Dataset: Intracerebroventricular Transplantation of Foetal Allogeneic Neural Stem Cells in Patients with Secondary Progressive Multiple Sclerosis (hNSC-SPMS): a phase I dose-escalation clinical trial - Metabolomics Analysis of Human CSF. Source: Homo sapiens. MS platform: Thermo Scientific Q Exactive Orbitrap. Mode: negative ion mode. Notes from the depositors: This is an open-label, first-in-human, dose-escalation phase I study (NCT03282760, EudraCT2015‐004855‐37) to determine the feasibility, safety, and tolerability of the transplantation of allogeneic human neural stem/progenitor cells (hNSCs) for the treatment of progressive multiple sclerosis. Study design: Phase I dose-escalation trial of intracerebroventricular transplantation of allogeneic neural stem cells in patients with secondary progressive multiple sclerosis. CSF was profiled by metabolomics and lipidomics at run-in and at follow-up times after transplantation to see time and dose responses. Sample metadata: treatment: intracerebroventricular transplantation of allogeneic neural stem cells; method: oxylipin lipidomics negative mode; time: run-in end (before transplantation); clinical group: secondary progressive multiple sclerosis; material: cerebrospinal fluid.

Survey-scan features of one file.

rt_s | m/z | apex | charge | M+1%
268 | 397.2254 | 1.0e5 | - | -
268 | 361.0813 | 1.0e5 | - | -
268 | 507.1032 | 9.8e4 | - | -
268 | 634.0151 | 9.6e4 | - | -
268 | 287.0445 | 9.6e4 | - | -
268 | 467.0542 | 9.0e4 | - | -
268 | 530.0039 | 8.9e4 | - | -
268 | 487.0538 | 8.5e4 | - | -
268 | 469.0437 | 8.3e4 | - | -
268 | 102.9554 | 7.9e4 | - | -
268 | 244.9971 | 7.7e4 | - | -
268 | 667.0481 | 7.6e4 | 1 | 59
268 | 691.1093 | 7.6e4 | - | -
268 | 488.0044 | 6.2e4 | - | -
268 | 284.9919 | 6.1e4 | - | -
268 | 215.0094 | 6.0e4 | - | -
268 | 458.0501 | 6.0e4 | - | -
268 | 519.1399 | 6.0e4 | - | -
268 | 102.7794 | 5.3e4 | - | -
268 | 534.9661 | 5.2e4 | - | -
268 | 199.1334 | 5.0e4 | - | -
268 | 171.0191 | 4.8e4 | - | -
268 | 154.9952 | 3.6e4 | - | -
269 | 301.0057 | 1.7e5 | - | -
269 | 583.4324 | 1.1e5 | - | -
269 | 283.9947 | 7.9e4 | - | -
269 | 302.9853 | 7.4e4 | - | -
269 | 489.1098 | 7.1e4 | - | -
269 | 502.0519 | 6.9e4 | - | -
269 | 503.0488 | 6.5e4 | - | -
269 | 474.0941 | 6.3e4 | - | -
269 | 266.9629 | 6.2e4 | - | -
269 | 565.0182 | 5.8e4 | - | -
269 | 505.1243 | 4.8e4 | - | -
269 | 275.9716 | 3.0e4 | - | -
269 | 505.0516 | 7.0e4 | - | -
269 | 389.2882 | 6.9e4 | - | -
269 | 159.1017 | 3.3e4 | - | -
269 | 160.9727 | 2.4e4 | - | -
269 | 147.0291 | 2.3e4 | - | -
269 | 154.9463 | 3.5e4 | - | -
269 | 185.0813 | 2.7e4 | - | -
270 | 523.0617 | 1.5e5 | 1 | 36
270 | 569.0668 | 5.4e4 | - | -
270 | 380.1589 | 3.4e4 | - | -
270 | 243.1601 | 2.6e4 | - | -
270 | 492.3554 | 2.4e4 | - | -
270 | 451.0230 | 7.0e4 | - | -
270 | 729.4798 | 4.2e4 | - | -
270 | 372.0657 | 3.7e4 | - | -
270 | 157.0496 | 2.4e4 | - | -
270 | 409.2727 | 9.6e4 | - | -
270 | 141.0658 | 3.5e4 | - | -
270 | 657.1580 | 2.8e4 | - | -
270 | 112.0391 | 2.5e4 | - | -
270 | 201.9403 | 2.2e4 | - | -
270 | 190.0979 | 2.2e4 | - | -
271 | 447.0643 | 2.8e5 | 1 | 35
271 | 409.0218 | 1.3e5 | 1 | 28
271 | 313.2385 | 6.3e4 | - | -
271 | 289.9370 | 3.7e4 | - | -
271 | 167.0816 | 2.9e4 | - | -
271 | 270.2158 | 2.8e4 | - | -
271 | 187.1333 | 2.6e4 | - | -
271 | 463.0774 | 5.4e4 | 1 | 36
271 | 423.0443 | 4.5e4 | - | -
271 | 313.0430 | 4.0e4 | - | -
271 | 479.0182 | 3.2e4 | - | -
271 | 178.0978 | 4.6e4 | - | -
272 | 269.1509 | 2.6e4 | - | -
272 | 147.0553 | 2.3e4 | - | -
272 | 249.9781 | 4.6e4 | - | -
272 | 159.8929 | 4.3e4 | - | -
272 | 125.0344 | 2.9e4 | - | -
272 | 161.8931 | 2.6e4 | - | -
272 | 158.8922 | 2.5e4 | - | -
272 | 573.0909 | 2.2e4 | - | -
272 | 588.3311 | 2.1e4 | - | -
272 | 345.1322 | 5.5e4 | - | -
272 | 499.0722 | 4.5e4 | 1 | 44
272 | 327.0943 | 3.8e4 | - | -
272 | 173.0298 | 2.1e4 | - | -
273 | 341.2697 | 6.5e4 | 1 | 22
273 | 789.4231 | 2.8e4 | 1 | 44
273 | 447.0820 | 2.2e4 | - | -
273 | 160.8918 | 4.2e4 | - | -
273 | 612.3309 | 2.8e4 | 1 | 41
273 | 204.9399 | 2.6e4 | - | -
273 | 385.2599 | 2.3e4 | - | -
274 | 564.3311 | 3.0e4 | - | -
274 | 485.0201 | 4.4e4 | - | -
274 | 164.9265 | 3.3e4 | - | -
274 | 179.0557 | 2.5e4 | - | -
274 | 405.0349 | 2.4e4 | - | -
274 | 134.8935 | 2.1e4 | - | -
274 | 407.2571 | 1.9e5 | 1 | 23
275 | 409.2728 | 1.2e5 | 1 | 23
275 | 523.0622 | 6.4e4 | - | -
275 | 192.9282 | 3.0e4 | - | -
276 | 305.1760 | 2.4e5 | 1 | 19
276 | 155.0816 | 4.1e4 | - | -
276 | 503.2864 | 3.4e4 | - | -
276 | 242.9433 | 2.7e4 | - | -
276 | 373.1633 | 2.5e4 | - | -
276 | 295.2281 | 2.1e4 | - | -
276 | 564.3577 | 2.1e4 | - | -
276 | 307.0474 | 3.7e4 | - | -
276 | 291.0163 | 2.4e4 | - | -
276 | 283.0861 | 2.3e4 | - | -
276 | 323.1901 | 4.9e4 | - | -
276 | 233.0281 | 2.8e4 | - | -
277 | 335.1900 | 2.0e5 | 1 | 18
277 | 425.0713 | 8.7e4 | 1 | 24
277 | 407.1453 | 6.5e4 | - | -
277 | 301.0405 | 5.4e4 | - | -
277 | 365.0347 | 3.3e4 | - | -
277 | 409.1428 | 3.0e4 | - | -
277 | 227.2013 | 2.2e4 | - | -
277 | 241.1192 | 2.2e4 | - | -
277 | 300.0435 | 1.3e5 | - | -
277 | 243.1964 | 1.1e5 | 1 | 14
277 | 588.3311 | 9.9e4 | 1 | 36
277 | 316.0572 | 7.6e4 | - | -
277 | 317.0542 | 4.8e4 | - | -
277 | 424.0744 | 4.6e4 | - | -
277 | 524.2783 | 3.2e4 | - | -
277 | 297.5812 | 2.8e4 | - | -
277 | 512.2370 | 2.5e4 | - | -
277 | 199.1698 | 2.5e4 | - | -
278 | 433.0120 | 9.5e4 | - | -
278 | 479.0176 | 6.1e4 | 1 | 35
278 | 583.4334 | 3.6e4 | - | -
278 | 133.0396 | 2.5e4 | - | -
278 | 159.0085 | 2.3e4 | - | -
278 | 439.1529 | 2.2e4 | - | -
278 | 169.0973 | 2.8e4 | - | -
278 | 222.6787 | 2.4e4 | - | -
278 | 645.0661 | 2.8e5 | 1 | 52
278 | 418.9584 | 1.4e5 | 1 | 33
278 | 667.0484 | 1.2e5 | 1 | 59
278 | 689.0929 | 8.6e4 | 1 | 57
278 | 759.0437 | 6.6e4 | 1 | 73
278 | 576.9972 | 5.3e4 | 1 | 37
278 | 662.0563 | 4.3e4 | 1 | 53
278 | 581.0500 | 3.5e4 | 1 | 48
278 | 683.0932 | 3.4e4 | 1 | 47
278 | 298.2469 | 2.4e4 | - | -
278 | 735.0355 | 2.1e4 | - | -
279 | 205.1593 | 6.7e4 | - | -
279 | 283.2644 | 6.7e4 | - | -
279 | 327.1907 | 6.0e4 | - | -
279 | 713.0533 | 4.1e4 | 1 | 53
279 | 303.9889 | 3.7e4 | - | -
279 | 227.1650 | 3.1e4 | - | -
279 | 241.2171 | 2.3e4 | - | -
279 | 499.0721 | 4.3e4 | - | -
279 | 564.3310 | 1.5e5 | 1 | 31
279 | 383.1431 | 4.5e4 | - | -
279 | 449.0978 | 2.9e4 | - | -
279 | 461.1588 | 2.8e4 | - | -
279 | 256.2362 | 2.6e4 | - | -
279 | 253.2172 | 2.4e4 | - | -
279 | 500.0732 | 2.4e4 | - | -
280 | 573.0910 | 2.0e5 | 1 | 48
280 | 393.1720 | 1.7e5 | 1 | 20
280 | 282.9951 | 1.3e5 | - | -
280 | 537.1143 | 6.5e4 | 1 | 45
280 | 403.0922 | 5.4e4 | - | -
280 | 379.1891 | 4.3e4 | - | -
280 | 242.0378 | 3.2e4 | - | -
280 | 501.0696 | 2.7e4 | - | -
280 | 243.0356 | 2.3e4 | - | -
280 | 632.3183 | 2.1e4 | - | -
280 | 241.0388 | 2.1e5 | - | -
280 | 317.0371 | 5.4e4 | - | -
280 | 627.1465 | 3.9e4 | 1 | 62
280 | 361.1668 | 3.7e4 | - | -
280 | 223.3757 | 3.3e4 | - | -
280 | 327.2178 | 3.2e4 | - | -
280 | 577.0861 | 2.8e4 | - | -
280 | 183.0111 | 2.2e4 | - | -
281 | 399.2752 | 4.0e4 | - | -
281 | 507.0496 | 2.7e4 | - | -
281 | 367.2163 | 2.6e4 | - | -
281 | 527.0209 | 5.5e4 | 1 | 37
281 | 653.3020 | 3.7e4 | 1 | 38
281 | 500.2787 | 2.6e4 | - | -
282 | 495.0492 | 2.8e5 | 1 | 36
282 | 299.2593 | 1.8e5 | 1 | 20
282 | 485.0203 | 6.3e4 | 1 | 34
282 | 449.0435 | 9.1e4 | 1 | 35
282 | 156.8939 | 4.1e4 | - | -
282 | 367.2452 | 3.3e4 | - | -
282 | 259.1191 | 5.1e4 | - | -
282 | 389.0412 | 4.3e4 | 1 | 34
282 | 124.0392 | 2.2e4 | - | -
283 | 345.2285 | 2.1e4 | - | -
283 | 560.3806 | 2.1e4 | - | -
283 | 493.0698 | 1.6e5 | 1 | 41
283 | 483.0410 | 3.7e4 | 1 | 42
283 | 434.0117 | 3.1e4 | - | -
283 | 327.2542 | 3.0e4 | - | -
283 | 164.8947 | 2.7e4 | - | -
283 | 165.0658 | 2.5e4 | - | -
284 | 499.0722 | 5.0e4 | 1 | 40
284 | 509.1006 | 3.7e4 | 1 | 38
285 | 333.1382 | 3.6e4 | - | -
285 | 116.9196 | 2.7e4 | - | -
285 | 379.1435 | 2.4e4 | - | -
285 | 569.0677 | 2.2e4 | - | -
286 | 115.9194 | 1.9e5 | - | -
286 | 559.0394 | 3.2e4 | 1 | 47
286 | 451.0234 | 3.2e4 | - | -
286 | 157.0973 | 3.2e4 | - | -
286 | 182.0815 | 2.2e4 | - | -
286 | 659.1182 | 1.5e5 | 1 | 52
286 | 271.2281 | 1.1e5 | 1 | 19
286 | 649.0894 | 5.9e4 | 1 | 58
286 | 331.2128 | 4.0e4 | - | -
286 | 434.9912 | 2.7e4 | - | -
286 | 316.0574 | 2.3e4 | - | -
287 | 525.0412 | 8.3e4 | 1 | 41
287 | 583.0291 | 3.1e4 | - | -
287 | 571.0471 | 2.5e4 | - | -
287 | 595.1010 | 2.2e4 | - | -
287 | 164.0821 | 3.7e4 | - | -
287 | 166.0864 | 3.6e4 | - | -
287 | 313.0423 | 2.1e5 | 1 | 21
287 | 388.0973 | 2.6e4 | - | -
288 | 493.1240 | 1.9e5 | 1 | 35
288 | 407.0866 | 1.9e5 | 1 | 26
288 | 685.1159 | 1.0e5 | 1 | 69
288 | 339.2905 | 9.2e4 | - | -
288 | 443.0628 | 8.0e4 | - | -
288 | 453.0928 | 5.3e4 | - | -
288 | 744.1399 | 3.4e4 | - | -
288 | 316.9479 | 2.7e4 | - | -
288 | 505.0518 | 1.2e5 | - | -
288 | 387.0610 | 8.7e4 | - | -
288 | 671.4170 | 8.4e4 | 1 | 37
288 | 521.0826 | 4.9e4 | - | -
288 | 167.0189 | 2.7e5 | - | -
288 | 433.0117 | 1.3e5 | - | -
288 | 297.2436 | 1.3e5 | - | -
288 | 511.2338 | 9.2e4 | - | -
289 | 613.0761 | 3.3e5 | 1 | 47
289 | 227.0037 | 1.6e5 | - | -
289 | 561.0409 | 1.2e5 | - | -
289 | 210.0660 | 3.1e5 | - | -
289 | 242.0386 | 1.6e5 | - | -
289 | 137.0263 | 1.6e5 | - | -
289 | 378.2763 | 1.2e5 | - | -
289 | 158.9775 | 1.1e5 | - | -
289 | 299.0510 | 1.1e5 | - | -
289 | 135.0471 | 3.2e5 | - | -
289 | 189.0075 | 1.7e5 | - | -
289 | 540.3309 | 1.3e5 | - | -
289 | 171.0265 | 1.0e5 | - | -
289 | 153.0021 | 8.4e4 | - | -
290 | 431.0325 | 3.3e5 | - | -
290 | 206.9960 | 3.0e5 | - | -
290 | 282.9948 | 2.0e5 | - | -
290 | 147.0291 | 1.6e5 | - | -
290 | 159.9747 | 1.4e5 | - | -
290 | 207.0868 | 1.3e5 | - | -
290 | 307.0347 | 1.2e5 | - | -
290 | 192.9804 | 1.1e5 | - | -
290 | 127.0500 | 1.1e5 | - | -
290 | 133.9848 | 1.0e5 | - | -
290 | 221.0486 | 2.3e5 | - | -
290 | 357.0137 | 2.2e5 | - | -
290 | 169.0335 | 2.2e5 | - | -
290 | 226.0068 | 2.1e5 | - | -
290 | 503.0662 | 1.7e5 | - | -
290 | 449.0441 | 1.5e5 | - | -
290 | 118.9611 | 1.3e5 | - | -
290 | 132.9756 | 6.9e4 | - | -
290 | 271.0128 | 2.9e5 | - | -
290 | 526.0910 | 1.3e5 | - | -
290 | 443.0299 | 1.0e5 | - | -
291 | 164.8177 | 3.3e5 | - | -
291 | 239.4498 | 2.3e5 | - | -
291 | 377.0383 | 2.0e5 | - | -
291 | 103.0387 | 1.5e5 | - | -
291 | 115.0388 | 6.7e4 | - | -
291 | 157.0861 | 5.1e4 | - | -
291 | 300.0433 | 1.3e5 | - | -
291 | 447.3329 | 9.3e4 | - | -
291 | 222.9374 | 9.1e4 | - | -
291 | 146.9820 | 6.9e4 | - | -
291 | 162.8925 | 6.9e4 | - | -
291 | 437.0790 | 5.8e4 | - | -
291 | 387.0972 | 1.8e5 | 1 | 29
291 | 477.1288 | 7.0e4 | - | -
291 | 593.1223 | 5.1e4 | - | -
291 | 155.0815 | 4.9e4 | - | -
292 | 423.0741 | 2.2e5 | 1 | 29
292 | 337.2059 | 1.7e5 | - | -
292 | 614.0762 | 8.9e4 | - | -
292 | 316.0574 | 8.5e4 | - | -
292 | 191.0191 | 6.8e4 | - | -
292 | 615.0741 | 5.8e4 | - | -
292 | 164.0820 | 5.6e4 | - | -
292 | 443.3491 | 4.9e4 | - | -
292 | 199.1333 | 4.7e4 | - | -
292 | 315.0580 | 2.5e5 | - | -
292 | 505.0514 | 1.3e5 | 1 | 44
292 | 659.0272 | 1.2e5 | 1 | 51
292 | 464.1138 | 8.7e4 | - | -
292 | 569.0675 | 4.8e4 | - | -
292 | 599.0603 | 4.6e4 | - | -
292 | 659.0817 | 4.5e4 | - | -
292 | 583.0290 | 4.4e4 | - | -
292 | 425.0544 | 4.1e4 | - | -
292 | 512.2369 | 3.8e4 | - | -
292 | 657.1581 | 3.5e4 | - | -
292 | 131.0336 | 3.0e4 | - | -
292 | 185.0812 | 2.4e4 | - | -
292 | 300.0256 | 1.8e5 | - | -
292 | 301.0231 | 1.2e5 | - | -
292 | 299.2589 | 1.2e5 | - | -
292 | 593.4537 | 8.6e4 | - | -
292 | 586.9876 | 4.8e4 | - | -
292 | 157.0972 | 4.5e4 | - | -
292 | 159.0653 | 4.3e4 | - | -
292 | 269.0341 | 4.3e4 | - | -
292 | 241.1807 | 3.9e4 | - | -
292 | 465.1112 | 2.9e4 | - | -
292 | 164.9264 | 2.8e4 | - | -
292 | 148.0506 | 2.6e4 | - | -
292 | 212.1286 | 2.4e4 | - | -
292 | 114.9328 | 2.3e4 | - | -
293 | 129.0180 | 2.9e4 | - | -
293 | 226.0112 | 2.9e4 | - | -
293 | 132.0555 | 2.5e4 | - | -
293 | 483.0409 | 1.0e5 | 1 | 43
294 | 407.1873 | 1.3e5 | - | -
294 | 137.0709 | 6.3e4 | - | -
294 | 341.2062 | 4.3e4 | - | -
294 | 509.0642 | 3.1e4 | - | -
294 | 397.1585 | 2.8e4 | - | -
294 | 464.2373 | 2.3e4 | - | -
294 | 129.9746 | 2.3e4 | - | -
294 | 215.0923 | 2.5e4 | - | -
294 | 248.0798 | 2.3e4 | - | -
294 | 341.1956 | 8.7e4 | 1 | 19
294 | 257.2123 | 2.3e4 | - | -
295 | 597.0811 | 1.9e5 | 1 | 54
295 | 566.3464 | 6.2e4 | 1 | 31
295 | 633.0579 | 2.3e4 | - | -
295 | 199.0971 | 2.1e4 | - | -
295 | 369.3010 | 6.7e4 | - | -
295 | 275.1504 | 5.5e4 | - | -
295 | 723.1079 | 2.1e4 | - | -
295 | 154.0863 | 4.4e4 | - | -
295 | 160.8918 | 4.2e4 | - | -
296 | 467.1235 | 6.8e4 | 1 | 39
296 | 223.3761 | 6.6e4 | - | -
296 | 445.3171 | 4.4e4 | - | -
296 | 608.3186 | 7.3e4 | 1 | 24
296 | 530.3022 | 5.8e4 | - | -
296 | 307.1951 | 5.7e4 | - | -
296 | 491.0903 | 4.4e4 | - | -
296 | 567.1428 | 3.1e4 | - | -
296 | 181.0975 | 3.0e4 | - | -
296 | 526.0912 | 2.9e4 | 1 | 50
296 | 551.1117 | 2.2e4 | - | -
296 | 183.0767 | 2.2e4 | - | -
297 | 301.0057 | 3.0e5 | - | -
297 | 645.0660 | 2.6e5 | 1 | 53
297 | 419.0509 | 2.4e5 | 1 | 28
297 | 441.0327 | 1.6e5 | 1 | 27
297 | 553.1274 | 1.5e5 | 1 | 40
297 | 343.0527 | 1.5e5 | - | -
297 | 347.2440 | 1.4e5 | 1 | 17
297 | 635.0369 | 1.1e5 | 1 | 56
297 | 228.9658 | 1.1e5 | - | -
297 | 509.0084 | 7.1e4 | 1 | 43
297 | 381.2319 | 6.9e4 | - | -
297 | 271.0132 | 6.6e4 | - | -
297 | 480.3094 | 5.8e4 | 1 | 28
297 | 302.0050 | 5.5e4 | - | -
297 | 377.0382 | 5.1e4 | - | -
297 | 143.0452 | 4.7e4 | - | -
297 | 337.2151 | 4.5e4 | - | -
297 | 341.2332 | 4.2e4 | - | -
297 | 303.0025 | 4.1e4 | - | -
297 | 347.0113 | 4.1e4 | - | -
297 | 409.1360 | 4.1e4 | - | -
297 | 418.9588 | 3.5e4 | - | -
297 | 689.0930 | 3.4e4 | - | -
297 | 667.0478 | 3.3e4 | 1 | 54
297 | 216.1237 | 3.0e4 | - | -
297 | 503.0668 | 2.9e4 | - | -
297 | 577.0881 | 2.8e4 | - | -
297 | 345.0495 | 2.4e4 | - | -
297 | 759.0431 | 2.3e4 | - | -
297 | 583.0288 | 7.8e4 | 1 | 51
297 | 713.0543 | 3.1e4 | - | -
297 | 299.0503 | 2.5e4 | - | -
